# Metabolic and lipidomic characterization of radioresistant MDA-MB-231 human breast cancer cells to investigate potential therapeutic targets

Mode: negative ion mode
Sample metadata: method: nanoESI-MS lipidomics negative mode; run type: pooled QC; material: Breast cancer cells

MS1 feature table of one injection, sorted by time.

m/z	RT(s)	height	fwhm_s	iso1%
616.2	62	6.1e3	4	-
556.9	62	5.8e3	6	-
593.2	62	4.8e3	13	-
533.6	62	4.1e3	1	-
567.6	62	3.8e3	2	-
1037.5	62	3.0e3	7	-
886.6	62	6.6e3	4	-
552.1	62	4.0e3	5	-
773.5	62	3.5e3	6	-
833.3	62	3.4e3	8	-
610.5	62	6.8e3	1	-
606.7	62	5.3e3	5	-
1040.4	62	4.1e3	4	-
576.5	62	3.5e3	5	-
606.0	62	3.4e3	7	-
640.0	62	3.4e3	16	-
509.7	62	2.8e3	2	-
759.4	63	6.6e3	7	-
758.4	63	5.8e3	4	-
1068.4	63	3.5e3	13	-
569.2	63	3.4e3	10	-
634.8	63	3.1e3	7	-
1034.1	63	2.9e3	1	77
587.7	63	5.6e3	3	-
595.9	63	4.7e3	2	-
861.4	63	3.9e3	4	-
630.3	63	3.7e3	4	-
777.5	63	3.5e3	1	-
622.1	63	3.4e3	7	-
883.6	63	3.4e3	4	-
720.6	63	2.9e3	3	-
1014.7	63	2.9e3	4	-
626.1	63	2.9e3	2	-
1063.8	63	3.1e3	3	-
1058.1	63	3.0e3	6	-
865.6	63	2.8e3	7	-
560.0	63	5.4e3	15	-
595.5	63	5.2e3	2	-
807.0	63	5.0e3	8	-
747.2	63	4.3e3	1	-
557.5	63	4.2e3	1	-
833.9	63	4.2e3	5	-
774.6	63	3.9e3	5	-
722.6	63	3.5e3	5	-
804.5	63	3.4e3	3	-
508.9	63	6.2e3	2	-
576.1	63	4.4e3	4	-
844.4	63	3.6e3	3	-
766.6	63	3.1e3	10	-
862.6	63	2.9e3	7	-
783.3	63	2.8e3	3	-
790.6	63	5.1e3	1	63
510.8	63	4.7e3	2	-
616.9	63	4.5e3	6	-
597.8	63	4.3e3	16	-
551.0	63	3.7e3	8	-
512.1	63	3.7e3	7	-
641.1	63	3.6e3	6	-
776.6	63	3.4e3	4	-
1065.5	63	3.4e3	9	-
633.8	63	3.1e3	4	-
1042.4	63	3.1e3	9	103
509.1	63	6.7e3	7	-
580.1	63	4.5e3	5	-
810.8	63	4.5e3	6	63
834.4	63	4.5e3	5	-
836.5	63	4.4e3	7	-
599.1	63	3.1e3	8	-
511.1	64	5.9e3	10	52
888.7	64	4.4e3	1	-
557.7	64	3.9e3	7	-
606.2	64	3.7e3	12	-
1060.5	64	2.9e3	5	-
568.2	64	7.1e3	10	44
784.6	64	4.7e3	9	-
600.3	64	3.6e3	5	-
590.6	64	2.9e3	3	-
582.3	64	7.2e3	7	-
508.4	64	4.4e3	2	-
746.6	64	4.2e3	4	-
1066.6	64	4.1e3	6	-
833.7	64	3.6e3	11	-
1039.0	64	3.2e3	3	-
583.4	64	6.4e3	5	-
578.2	64	6.1e3	4	-
863.7	64	5.9e3	7	-
835.6	64	5.0e3	4	-
575.5	64	3.5e3	2	-
790.4	64	6.4e3	9	-
592.4	64	4.7e3	1	-
789.1	64	5.6e3	4	-
566.9	64	5.1e3	2	-
834.5	64	4.9e3	5	-
863.8	64	4.2e3	1	-
1041.3	64	3.7e3	6	-
630.3	64	3.1e3	6	-
626.1	64	3.1e3	9	-
773.7	64	2.8e3	7	-
587.8	64	6.6e3	12	-
785.2	64	6.5e3	4	-
818.4	64	6.2e3	5	66
589.4	64	4.2e3	5	-
579.3	64	3.6e3	4	-
540.0	64	3.5e3	6	46
1061.7	64	3.2e3	1	-
618.4	64	2.9e3	2	-
808.0	64	7.6e3	8	-
775.7	64	4.0e3	1	-
837.7	64	3.4e3	3	-
1039.3	64	3.3e3	9	-
656.0	64	2.9e3	7	-
909.7	64	2.9e3	2	-
1041.7	64	2.9e3	3	-
812.6	64	2.8e3	4	-
784.1	65	4.9e3	14	-
783.7	65	4.7e3	7	-
642.1	65	3.2e3	8	-
556.2	65	3.2e3	4	-
567.1	65	5.8e3	9	-
1038.5	65	4.2e3	4	78
861.8	65	3.4e3	3	-
589.5	65	3.0e3	1	-
595.2	65	6.3e3	10	-
886.8	65	5.8e3	2	-
861.6	65	4.9e3	9	-
549.7	65	3.5e3	2	-
744.5	65	2.9e3	5	-
582.6	65	7.2e3	13	-
590.2	65	6.5e3	6	-
539.4	65	5.5e3	2	-
775.4	65	4.3e3	2	-
633.1	65	3.7e3	11	-
1038.5	65	3.6e3	14	-
595.7	65	3.2e3	1	-
534.4	65	5.4e3	3	-
600.1	65	4.8e3	5	-
598.3	65	4.1e3	3	-
539.7	65	2.9e3	3	-
556.1	65	2.8e3	4	-
582.8	65	7.3e3	7	-
1068.6	65	3.4e3	2	-
576.4	65	3.3e3	1	-
615.4	65	3.2e3	3	-
510.6	65	3.1e3	2	-
612.7	65	4.6e3	2	-
864.6	65	4.1e3	7	-
1014.5	65	3.1e3	14	-
1084.7	65	2.8e3	3	-
618.2	65	4.6e3	7	48
551.3	65	3.6e3	4	-
757.5	65	3.2e3	6	-
1063.3	65	3.1e3	8	92
592.1	66	6.6e3	10	-
593.4	66	3.8e3	1	-
693.5	66	3.5e3	3	-
773.5	66	3.3e3	6	-
1039.6	66	3.0e3	7	-
983.6	66	2.8e3	1	62
637.0	66	2.8e3	9	-
819.4	66	4.7e3	5	-
593.2	66	4.3e3	7	-
721.7	66	3.4e3	3	-
548.9	66	2.9e3	6	-
783.1	66	2.8e3	1	-
593.7	66	6.7e3	2	-
612.4	66	5.9e3	6	-
576.0	66	4.8e3	5	-
1040.4	66	3.6e3	2	-
748.7	66	6.1e3	3	-
612.9	66	5.8e3	11	-
532.9	66	3.3e3	3	-
832.8	66	3.3e3	8	-
1035.7	66	3.0e3	7	71
596.2	66	7.1e3	6	-
584.1	66	6.7e3	1	-
538.5	66	5.2e3	6	-
784.9	66	4.8e3	2	-
806.4	66	4.7e3	13	-
1066.2	66	4.1e3	7	-
886.6	66	6.4e3	8	-
761.6	66	5.4e3	2	-
606.3	66	5.2e3	1	-
617.0	66	4.7e3	9	-
1067.6	66	4.4e3	5	-
589.0	66	4.4e3	15	-
552.1	66	4.2e3	8	-
1067.7	66	4.2e3	6	-
1040.5	66	4.1e3	7	-
1066.4	66	4.1e3	20	-
1063.6	66	3.5e3	7	-
1037.6	66	2.9e3	6	-
746.7	66	3.3e3	3	-
838.5	66	3.1e3	9	-
1086.3	66	2.9e3	13	-
621.0	66	2.9e3	8	-
509.0	66	5.8e3	2	-
718.3	66	3.8e3	4	-
549.6	66	3.0e3	3	-
643.9	66	2.9e3	4	-
592.3	67	6.0e3	2	-
